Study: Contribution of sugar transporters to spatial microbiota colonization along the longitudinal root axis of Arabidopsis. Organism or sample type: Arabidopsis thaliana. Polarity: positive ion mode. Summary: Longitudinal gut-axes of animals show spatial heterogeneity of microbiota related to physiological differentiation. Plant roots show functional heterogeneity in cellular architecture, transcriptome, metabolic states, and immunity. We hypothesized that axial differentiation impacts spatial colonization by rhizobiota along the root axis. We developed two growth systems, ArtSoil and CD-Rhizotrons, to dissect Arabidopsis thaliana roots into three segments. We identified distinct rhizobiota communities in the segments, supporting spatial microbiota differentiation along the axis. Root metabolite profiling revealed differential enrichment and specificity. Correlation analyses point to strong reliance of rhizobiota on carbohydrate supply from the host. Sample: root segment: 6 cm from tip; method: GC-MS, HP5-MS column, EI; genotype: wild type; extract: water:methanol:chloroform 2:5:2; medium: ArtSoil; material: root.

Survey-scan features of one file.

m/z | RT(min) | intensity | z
400.974 | 18.12 | 7.2e4 | 1
266.993 | 18.12 | 6.7e4 | -
326.960 | 18.12 | 5.2e4 | -
149.051 | 18.12 | 4.4e4 | -
324.978 | 18.12 | 4.4e4 | 1
369.109 | 18.12 | 4.2e4 | 1
265.017 | 18.12 | 3.1e4 | 1
318.140 | 18.43 | 3.4e4 | 1
204.094 | 18.89 | 5.1e4 | 1
383.360 | 18.92 | 5.3e4 | 1
217.100 | 18.99 | 3.6e4 | 1
355.061 | 19.01 | 6.5e5 | 1
281.044 | 19.01 | 4.4e5 | 1
73.045 | 19.01 | 4.0e5 | 1
221.079 | 19.01 | 3.6e5 | 1
429.078 | 19.01 | 3.6e5 | 1
147.062 | 19.01 | 3.1e5 | 1
503.094 | 19.01 | 2.0e5 | 1
341.009 | 19.01 | 1.5e5 | 1
207.028 | 19.01 | 1.4e5 | -
295.095 | 19.01 | 9.0e4 | 1
415.026 | 19.01 | 6.9e4 | 1
400.976 | 19.01 | 6.0e4 | 1
266.994 | 19.01 | 5.9e4 | -
326.961 | 19.01 | 4.4e4 | -
369.111 | 19.01 | 4.4e4 | 1
149.051 | 19.01 | 3.7e4 | -
577.109 | 19.01 | 3.7e4 | 1
324.980 | 19.01 | 3.5e4 | 1
362.163 | 19.84 | 5.4e6 | -
73.046 | 19.84 | 5.4e6 | 1
217.103 | 19.84 | 4.1e6 | 1
437.193 | 19.84 | 3.9e6 | 1
363.159 | 19.84 | 3.1e6 | 1
169.065 | 19.84 | 2.6e6 | 1
271.112 | 19.84 | 2.1e6 | 1
243.117 | 19.84 | 1.4e6 | 1
451.207 | 19.84 | 9.8e5 | 1
319.150 | 19.84 | 9.5e5 | 1
129.068 | 19.84 | 7.8e5 | -
191.087 | 19.84 | 7.5e5 | 1
103.055 | 19.84 | 5.6e5 | 1
331.149 | 19.84 | 5.4e5 | 1
129.033 | 19.84 | 5.2e5 | -
230.109 | 19.84 | 4.3e5 | -
257.096 | 19.84 | 4.2e5 | 1
149.049 | 19.84 | 4.0e5 | -
189.072 | 19.84 | 3.5e5 | 1
450.199 | 19.84 | 3.1e5 | -
157.064 | 19.84 | 2.9e5 | 1
245.105 | 19.84 | 2.8e5 | -
347.142 | 19.84 | 2.7e5 | 1
229.102 | 19.84 | 2.7e5 | -
117.034 | 19.84 | 2.5e5 | 1
205.099 | 19.84 | 2.4e5 | -
143.050 | 19.84 | 2.0e5 | 1
215.087 | 19.84 | 1.9e5 | 1
345.129 | 19.84 | 1.9e5 | 1
155.072 | 19.84 | 1.8e5 | -
133.043 | 19.84 | 1.8e5 | 1
305.134 | 19.84 | 1.8e5 | -
231.103 | 19.84 | 1.8e5 | -
291.118 | 19.84 | 1.4e5 | -
435.176 | 19.84 | 1.2e5 | -
131.040 | 19.84 | 1.1e5 | -
183.046 | 19.84 | 9.9e4 | 1
130.063 | 19.84 | 9.5e4 | -
241.101 | 19.84 | 9.0e4 | -
306.138 | 19.84 | 8.9e4 | -
293.131 | 19.84 | 8.6e4 | 1
109.026 | 19.84 | 8.2e4 | 1
89.039 | 19.84 | 7.0e4 | 1
441.189 | 19.84 | 7.0e4 | 1
199.073 | 19.84 | 6.9e4 | 1
247.108 | 19.84 | 6.8e4 | 1
255.082 | 19.84 | 6.8e4 | -
246.104 | 19.84 | 6.5e4 | -
436.179 | 19.84 | 6.5e4 | -
303.152 | 19.84 | 6.3e4 | -
153.068 | 19.84 | 6.3e4 | -
113.039 | 19.84 | 5.8e4 | -
232.102 | 19.84 | 5.8e4 | -
139.054 | 19.84 | 5.6e4 | -
101.038 | 19.84 | 5.5e4 | -
150.047 | 19.84 | 5.4e4 | -
233.096 | 19.84 | 5.4e4 | 1
464.211 | 19.84 | 4.8e4 | 1
292.121 | 19.84 | 4.8e4 | -
181.063 | 19.84 | 4.7e4 | -
151.033 | 19.84 | 4.4e4 | 1
463.206 | 19.84 | 4.3e4 | -
163.083 | 19.84 | 4.3e4 | 1
141.067 | 19.84 | 4.2e4 | -
374.164 | 19.84 | 4.1e4 | -
127.053 | 19.84 | 4.0e4 | -
173.057 | 19.84 | 3.9e4 | 1
318.138 | 19.84 | 3.7e4 | -
177.067 | 19.84 | 3.5e4 | 1
175.050 | 19.84 | 3.1e4 | -
147.063 | 19.84 | 2.2e6 | 1
221.080 | 19.84 | 4.8e5 | -
75.033 | 19.84 | 3.6e5 | -
204.094 | 19.84 | 3.5e5 | -
133.011 | 19.84 | 2.1e5 | -
438.365 | 19.84 | 1.3e5 | -
203.084 | 19.84 | 1.2e5 | -
81.032 | 19.84 | 1.2e5 | 1
227.121 | 19.84 | 1.1e5 | -
69.032 | 19.84 | 1.1e5 | 1
222.080 | 19.84 | 1.1e5 | -
317.135 | 19.84 | 7.3e4 | -
206.098 | 19.84 | 5.7e4 | -
307.138 | 19.84 | 4.0e4 | 1
201.098 | 19.84 | 3.7e4 | -
373.158 | 19.84 | 3.7e4 | -
142.074 | 19.84 | 3.7e4 | -
289.117 | 19.84 | 3.3e4 | 1
355.061 | 19.85 | 5.7e5 | 1
429.078 | 19.85 | 4.9e5 | 1
281.044 | 19.85 | 3.6e5 | 1
207.029 | 19.85 | 1.7e5 | -
341.010 | 19.85 | 1.4e5 | 1
503.094 | 19.85 | 1.3e5 | 1
295.098 | 19.85 | 9.8e4 | -
223.076 | 19.85 | 6.3e4 | 1
415.027 | 19.85 | 6.0e4 | 1
369.112 | 19.85 | 5.9e4 | -
266.995 | 19.85 | 5.7e4 | 1
364.317 | 19.85 | 5.4e4 | -
400.977 | 19.85 | 5.4e4 | 1
326.962 | 19.85 | 4.3e4 | -
208.029 | 19.85 | 3.5e4 | -
324.981 | 19.85 | 3.2e4 | 1
361.158 | 20.46 | 1.6e5 | 1
191.086 | 20.46 | 5.7e4 | 1
217.097 | 20.46 | 3.5e4 | -
355.060 | 20.63 | 2.4e5 | 1
429.076 | 20.63 | 2.3e5 | 1
281.043 | 20.63 | 1.9e5 | 1
73.045 | 20.63 | 1.7e5 | 1
221.078 | 20.63 | 1.6e5 | 1
147.061 | 20.63 | 1.5e5 | 1
503.092 | 20.63 | 8.7e4 | 1
207.027 | 20.63 | 8.0e4 | 1
341.008 | 20.63 | 7.0e4 | 1
295.094 | 20.63 | 4.5e4 | 1
217.096 | 20.96 | 3.3e4 | -
217.098 | 21.07 | 3.7e4 | 1
361.157 | 21.07 | 3.2e4 | 1
204.093 | 21.29 | 2.4e5 | 1
73.045 | 21.29 | 2.0e5 | 1
239.084 | 21.29 | 1.3e5 | 1
217.099 | 21.29 | 9.7e4 | 1
179.064 | 21.29 | 4.3e4 | 1
79.041 | 21.29 | 3.2e4 | -
355.060 | 21.36 | 1.2e5 | 1
281.043 | 21.36 | 1.1e5 | 1
429.076 | 21.36 | 1.0e5 | 1
221.078 | 21.36 | 8.3e4 | 1
503.092 | 21.36 | 4.4e4 | 1
341.008 | 21.36 | 4.1e4 | 1
204.093 | 21.50 | 5.0e5 | 1
73.045 | 21.50 | 2.5e5 | 1
147.061 | 21.50 | 1.1e5 | 1
239.083 | 21.50 | 6.1e4 | 1
357.124 | 21.50 | 4.7e4 | 1
189.070 | 21.50 | 3.4e4 | 1
217.099 | 21.51 | 1.3e5 | 1
191.084 | 21.51 | 3.6e4 | 1
73.045 | 21.84 | 2.0e5 | 1
324.147 | 21.84 | 1.4e5 | 1
361.158 | 21.84 | 1.1e5 | 1
217.092 | 21.84 | 8.2e4 | 1
450.197 | 21.84 | 4.0e4 | 1
169.063 | 21.84 | 3.9e4 | 1
243.115 | 21.84 | 3.3e4 | 1
204.094 | 21.88 | 1.9e5 | 1
217.096 | 21.88 | 4.4e4 | -
191.085 | 21.88 | 3.2e4 | -
355.060 | 22.04 | 5.7e4 | 1
429.076 | 22.04 | 4.8e4 | 1
221.078 | 22.04 | 3.9e4 | 1
361.159 | 22.07 | 4.2e5 | 1
73.045 | 22.07 | 2.5e5 | 1
169.063 | 22.07 | 6.3e4 | 1
271.110 | 22.07 | 5.1e4 | 1
243.116 | 22.07 | 4.4e4 | 1
217.098 | 22.08 | 9.0e4 | 1
217.087 | 22.63 | 3.0e4 | -
382.346 | 23.16 | 5.2e4 | 1
129.068 | 23.16 | 3.8e4 | 1
343.323 | 23.16 | 3.5e4 | 1
394.346 | 23.35 | 1.2e5 | 1
73.044 | 23.35 | 1.0e5 | 1
129.068 | 23.35 | 8.7e4 | 1
255.202 | 23.35 | 8.5e4 | 1
81.067 | 23.35 | 6.5e4 | 1
69.068 | 23.35 | 4.8e4 | 1
159.111 | 23.35 | 4.8e4 | -
133.096 | 23.35 | 4.5e4 | 1
